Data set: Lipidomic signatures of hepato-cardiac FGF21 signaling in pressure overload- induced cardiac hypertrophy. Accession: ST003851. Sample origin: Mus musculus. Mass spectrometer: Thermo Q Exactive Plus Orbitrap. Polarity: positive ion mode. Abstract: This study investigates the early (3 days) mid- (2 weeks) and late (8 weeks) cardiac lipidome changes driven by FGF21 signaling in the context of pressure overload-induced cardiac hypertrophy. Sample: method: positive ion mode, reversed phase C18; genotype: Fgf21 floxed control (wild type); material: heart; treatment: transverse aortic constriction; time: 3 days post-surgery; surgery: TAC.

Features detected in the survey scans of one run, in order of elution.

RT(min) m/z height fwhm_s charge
1.77 631.3296 9.0e4 8 -
1.78 582.4232 9.8e5 4 1
1.78 562.3260 6.1e5 4 1
1.78 1047.7338 5.1e5 4 1
1.78 1069.7157 3.2e5 4 1
1.78 608.3920 2.8e5 7 1
1.78 608.3227 2.5e5 7 1
1.78 627.2928 2.3e5 6 1
1.78 543.3436 2.1e5 4 2
1.78 614.3399 1.5e5 7 1
1.78 617.2643 1.4e5 6 -
1.78 626.2953 1.3e5 7 -
1.78 506.3602 1.3e5 5 -
1.78 570.3997 1.3e5 5 -
1.78 592.3445 1.2e5 7 1
1.78 450.3780 1.2e5 5 -
1.78 552.8300 1.1e5 4 2
1.78 387.3097 8.8e4 4 -
1.78 730.5666 8.7e4 4 -
1.78 535.3542 6.6e4 4 -
1.78 623.2870 6.6e4 5 -
1.80 388.3929 1.2e6 5 1
1.80 584.4721 2.4e5 5 1
1.80 184.0731 1.2e5 4 -
1.80 287.2364 1.2e5 11 -
1.80 426.3938 1.0e5 5 -
1.80 568.4082 1.0e5 3 -
1.80 649.2749 9.6e4 8 -
1.80 648.2775 6.2e4 5 -
1.81 326.3047 2.9e5 5 1
1.81 622.4075 7.9e4 6 -
1.81 261.2281 7.6e4 14 -
1.82 412.3891 1.0e5 5 -
1.82 369.3833 1.0e5 5 -
1.83 354.3360 2.9e5 6 1
1.83 540.4460 2.7e5 5 1
1.83 195.1226 1.8e5 16 -
1.83 399.3941 1.8e5 6 1
1.83 362.2682 1.1e5 6 -
1.83 723.5303 1.1e5 4 -
1.83 686.5410 9.9e4 3 -
1.83 441.4409 9.0e4 5 -
1.83 413.4096 6.9e4 5 -
1.85 550.3862 5.3e5 5 1
1.85 767.5567 3.2e5 5 1
1.85 384.2815 1.7e5 4 2
1.85 336.3253 1.3e5 6 -
1.85 398.3736 6.9e4 5 -
1.87 430.3884 1.1e6 5 1
1.87 554.1758 3.5e5 4 1
1.87 582.2071 2.9e5 4 1
1.87 371.1008 1.9e5 6 -
1.87 566.3454 7.1e4 7 -
1.88 504.3063 2.8e5 5 1
1.88 642.5153 1.1e5 5 -
1.88 526.2877 9.8e4 5 -
1.90 440.4097 5.0e5 4 1
1.90 496.4207 2.6e5 5 1
1.90 400.3784 2.5e5 4 -
1.90 472.3997 1.3e5 6 -
1.91 482.3154 1.5e5 6 -
1.91 396.3836 1.4e5 4 -
1.93 370.3678 3.3e5 5 1
1.93 467.4573 6.6e4 3 -
1.94 452.3949 2.4e5 6 1
1.94 598.4895 1.4e5 5 1
1.94 438.3942 7.0e4 4 -
1.95 182.1903 7.6e4 48 -
1.95 480.4262 6.1e4 4 -
1.97 298.3466 1.3e5 6 -
1.98 282.2790 4.6e5 4 1
1.98 767.5577 4.1e5 4 1
1.98 623.4534 7.4e4 3 -
1.99 554.4634 1.3e5 5 -
1.99 306.1908 9.9e4 209 -
1.99 674.4395 7.5e4 6 -
1.99 740.5526 7.5e4 4 -
1.99 206.1022 7.2e4 330 -
2.01 691.5302 9.7e5 4 1
2.01 727.6013 7.2e5 4 1
2.01 415.2369 6.2e5 5 1
2.01 713.5856 5.5e5 4 1
2.01 353.2662 4.5e5 5 1
2.01 399.2592 3.1e5 5 1
2.01 313.2735 2.8e5 5 -
2.01 745.5145 2.7e5 4 1
2.01 331.2844 2.7e5 5 -
2.01 425.2224 2.1e5 5 -
2.01 714.6059 2.0e5 4 -
2.01 195.1228 1.7e5 5 -
2.01 726.6046 1.7e5 4 -
2.01 408.3685 1.5e5 5 -
2.01 483.2246 1.2e5 6 -
2.01 437.1937 8.1e4 5 -
2.01 348.3109 6.3e4 5 -
2.01 601.4404 6.2e4 4 -
2.03 480.4051 1.3e5 5 -
2.03 533.2805 1.2e5 4 -
2.04 473.2649 1.4e5 18 -
2.04 696.5263 9.4e4 4 -
